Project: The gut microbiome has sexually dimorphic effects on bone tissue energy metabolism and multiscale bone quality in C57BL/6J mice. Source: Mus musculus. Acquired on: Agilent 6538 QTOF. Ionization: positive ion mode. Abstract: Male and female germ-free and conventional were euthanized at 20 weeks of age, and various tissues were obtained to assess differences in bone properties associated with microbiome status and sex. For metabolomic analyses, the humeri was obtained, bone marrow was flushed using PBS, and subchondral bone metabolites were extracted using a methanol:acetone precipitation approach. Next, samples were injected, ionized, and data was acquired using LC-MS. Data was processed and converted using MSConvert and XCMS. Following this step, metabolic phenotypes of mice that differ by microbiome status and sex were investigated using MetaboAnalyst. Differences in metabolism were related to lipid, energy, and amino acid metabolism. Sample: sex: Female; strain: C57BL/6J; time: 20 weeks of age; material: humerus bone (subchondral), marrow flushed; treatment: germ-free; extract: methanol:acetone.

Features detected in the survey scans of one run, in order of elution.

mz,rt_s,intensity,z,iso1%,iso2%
113.935,688,1.4e3,-,-,-
139.104,689,1.8e3,-,-,-
134.891,689,1.4e3,-,-,-
158.972,689,1.3e3,-,-,-
140.915,692,1.6e3,-,-,-
116.973,692,8.7e2,-,-,-
141.953,693,2.7e3,-,-,-
305.154,693,2.6e3,-,-,-
132.899,693,1.3e3,-,-,-
104.954,695,1.3e3,-,-,-
112.976,695,9.8e2,-,-,-
205.900,696,2.4e3,-,-,-
243.936,696,1.5e3,-,-,-
123.050,696,1.5e3,-,-,-
124.202,696,6.7e2,-,-,-
124.229,696,6.4e2,-,-,-
100.939,697,1.3e3,-,-,-
116.928,697,1.1e3,-,-,-
126.961,700,2.5e3,-,-,-
221.874,700,1.5e3,-,-,-
324.886,700,1.0e3,-,-,-
137.106,702,4.0e3,-,-,-
105.940,702,1.8e3,-,-,-
1559.908,703,1.4e3,-,-,-
125.960,703,1.1e3,-,-,-
193.928,703,9.0e2,-,-,-
111.943,704,2.7e3,-,-,-
213.881,706,1.8e3,-,-,-
158.946,706,1.1e3,-,-,-
132.099,707,1.4e3,-,-,-
113.943,707,1.1e3,-,-,-
126.089,708,1.4e3,-,-,-
217.097,711,4.6e3,-,-,-
124.163,711,9.5e2,-,-,-
184.883,712,4.5e3,-,-,-
113.939,714,1.3e3,-,-,-
102.937,717,1.2e3,-,-,-
297.164,717,1.2e3,-,-,-
111.940,718,2.6e3,-,-,-
220.932,718,1.5e3,-,-,-
267.113,718,8.5e2,-,-,-
285.276,719,1.6e3,-,-,-
110.974,719,1.3e3,-,-,-
125.960,719,9.9e2,-,-,-
102.127,721,2.7e3,-,-,-
102.088,721,8.8e2,-,-,-
353.263,722,1.9e3,-,-,-
1259.930,722,1.7e3,-,-,-
193.991,722,1.4e3,-,-,-
215.083,722,1.2e3,-,-,-
381.291,722,9.1e2,-,-,-
137.106,723,3.4e3,-,-,-
157.886,723,1.5e3,-,-,-
161.977,723,1.2e3,-,-,-
179.904,723,9.9e2,-,-,-
110.956,723,8.2e2,-,-,-
126.965,725,2.8e3,-,-,-
132.899,725,1.6e3,-,-,-
130.155,725,1.5e3,-,-,-
160.176,725,9.7e2,-,-,-
256.902,726,1.5e3,-,-,-
221.874,726,1.5e3,-,-,-
158.972,726,1.4e3,-,-,-
114.914,727,2.2e3,-,-,-
114.951,727,1.9e3,-,-,-
102.937,730,9.9e2,-,-,-
141.953,732,2.5e3,-,-,-
285.271,732,1.7e3,-,-,-
295.188,732,1.6e3,-,-,-
241.877,733,1.6e3,-,-,-
125.960,734,9.8e2,-,-,-
134.940,734,8.2e2,-,-,-
102.053,736,1.1e3,-,-,-
250.174,736,9.1e2,-,-,-
143.995,737,2.5e3,-,-,-
301.134,737,1.6e3,-,-,-
100.074,737,1.1e3,-,-,-
217.103,738,4.4e3,-,-,-
132.899,738,1.3e3,-,-,-
140.915,738,1.1e3,-,-,-
100.928,740,2.1e3,-,-,-
297.164,741,1.2e3,-,-,-
110.956,741,9.8e2,-,-,-
305.148,742,1.8e3,-,-,-
114.088,744,1.1e3,-,-,-
143.991,745,2.5e3,-,-,-
139.100,745,1.7e3,-,-,-
193.991,745,9.4e2,-,-,-
110.056,745,8.5e2,-,-,-
226.948,747,2.5e3,-,-,-
137.102,748,3.1e3,-,-,-
132.099,748,1.5e3,-,-,-
220.875,748,1.2e3,-,-,-
114.955,749,1.9e3,-,-,-
157.886,749,1.5e3,-,-,-
215.083,749,1.2e3,-,-,-
204.884,751,2.2e3,-,-,-
116.928,752,1.8e3,-,-,-
121.086,752,1.4e3,-,-,-
161.981,752,1.3e3,-,-,-
